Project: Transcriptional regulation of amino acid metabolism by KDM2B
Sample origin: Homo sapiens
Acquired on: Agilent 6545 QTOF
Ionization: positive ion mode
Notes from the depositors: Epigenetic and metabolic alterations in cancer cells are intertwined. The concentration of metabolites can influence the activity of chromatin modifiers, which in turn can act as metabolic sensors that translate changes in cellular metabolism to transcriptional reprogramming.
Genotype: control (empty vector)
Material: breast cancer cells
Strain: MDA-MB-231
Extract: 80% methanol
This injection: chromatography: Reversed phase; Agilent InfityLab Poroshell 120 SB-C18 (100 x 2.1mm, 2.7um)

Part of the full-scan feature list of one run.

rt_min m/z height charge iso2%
16.47 314.268 4.7e5 - -
16.47 330.263 4.2e5 - -
16.47 311.257 3.4e5 - -
16.47 309.326 3.0e5 - -
16.47 359.314 2.4e5 - -
16.47 334.309 1.8e5 - -
16.47 342.299 1.6e5 - -
16.48 396.330 8.1e5 1 -
16.48 384.345 5.5e5 1 -
16.50 253.216 1.4e6 1 -
16.50 235.205 7.9e5 1 -
16.50 293.208 3.3e5 1 -
16.50 256.226 2.2e5 - -
16.50 390.320 1.9e5 - -
16.51 302.268 7.0e5 1 -
16.51 257.210 4.4e5 - -
16.51 239.200 3.0e5 - -
16.51 485.123 1.9e5 1 -
16.51 301.236 1.8e5 - -
16.52 299.257 1.5e6 1 -
16.52 440.358 8.0e5 - -
16.52 171.989 2.8e5 - -
16.53 316.283 1.5e6 1 -
16.53 263.237 5.9e5 1 -
16.53 372.346 3.9e5 1 -
16.53 344.315 3.0e5 - -
16.53 321.239 2.1e5 - -
16.53 329.268 2.0e5 - -
16.53 320.242 1.7e5 - -
16.53 618.399 1.6e5 - -
16.53 315.252 1.5e5 - -
16.54 410.325 1.5e5 - -
16.55 488.357 1.5e5 - -
16.57 484.384 5.9e5 1 -
16.57 547.399 1.8e5 - -
16.58 531.407 4.9e5 - -
16.58 368.387 1.6e5 - -
16.58 362.252 1.5e5 - -
16.59 468.307 8.0e5 1 -
16.59 165.988 5.3e5 - -
16.59 528.410 4.9e5 1 -
16.59 290.268 4.6e5 - -
16.59 237.220 2.9e5 - -
16.59 339.206 2.6e5 - -
16.59 273.242 1.6e5 - -
16.59 293.174 1.6e5 - -
16.60 141.958 1.1e6 - -
16.60 358.366 4.6e5 - -
16.60 564.429 3.9e5 - -
16.60 193.158 2.0e5 - -
16.60 181.158 1.8e5 - -
16.61 243.194 6.2e5 - -
16.61 505.144 4.5e5 1 -
16.61 269.247 4.2e5 - -
16.61 198.185 3.5e5 - -
16.61 572.436 3.4e5 1 -
16.61 386.325 3.0e5 - -
16.61 437.373 1.8e5 - -
16.61 163.148 1.7e5 - -
16.61 408.308 1.6e5 - -
16.62 242.211 8.9e5 - -
16.62 209.153 4.9e5 1 -
16.62 173.132 2.6e5 - -
16.62 211.169 2.3e5 - -
16.64 616.462 1.8e5 - -
16.65 459.415 2.9e5 - -
16.65 259.190 2.7e5 - -
16.65 191.142 2.2e5 - -
16.65 315.173 1.8e5 - -
16.66 390.284 9.5e5 - -
16.66 226.180 8.5e5 - -
16.66 325.320 4.2e5 - -
16.67 494.322 2.5e5 1 -
16.67 329.210 2.0e5 - -
16.67 310.913 2.0e5 - -
16.67 660.487 1.8e5 - -
16.67 418.315 1.6e5 - -
16.67 312.325 1.5e5 - -
16.68 221.189 2.6e5 - -
16.69 374.362 1.7e5 - -
16.69 362.289 1.5e5 - -
16.71 328.214 2.5e5 - -
16.72 405.299 1.6e5 - -
16.72 319.156 1.6e5 - -
16.73 327.336 4.3e5 - -
16.74 316.283 1.2e6 - -
16.74 288.253 1.2e6 1 -
16.74 253.216 9.3e5 1 -
16.74 314.268 7.0e5 1 -
16.74 225.221 4.8e5 - -
16.74 293.208 3.0e5 - -
16.74 430.406 1.6e5 - -
16.74 420.153 1.5e5 - -
16.75 396.240 1.2e6 1 -
16.75 157.133 3.9e5 - -
16.75 402.375 3.6e5 1 -
16.75 371.100 2.0e5 - -
16.75 379.214 1.9e5 - -
16.75 370.331 1.8e5 - -
16.75 239.236 1.7e5 - -
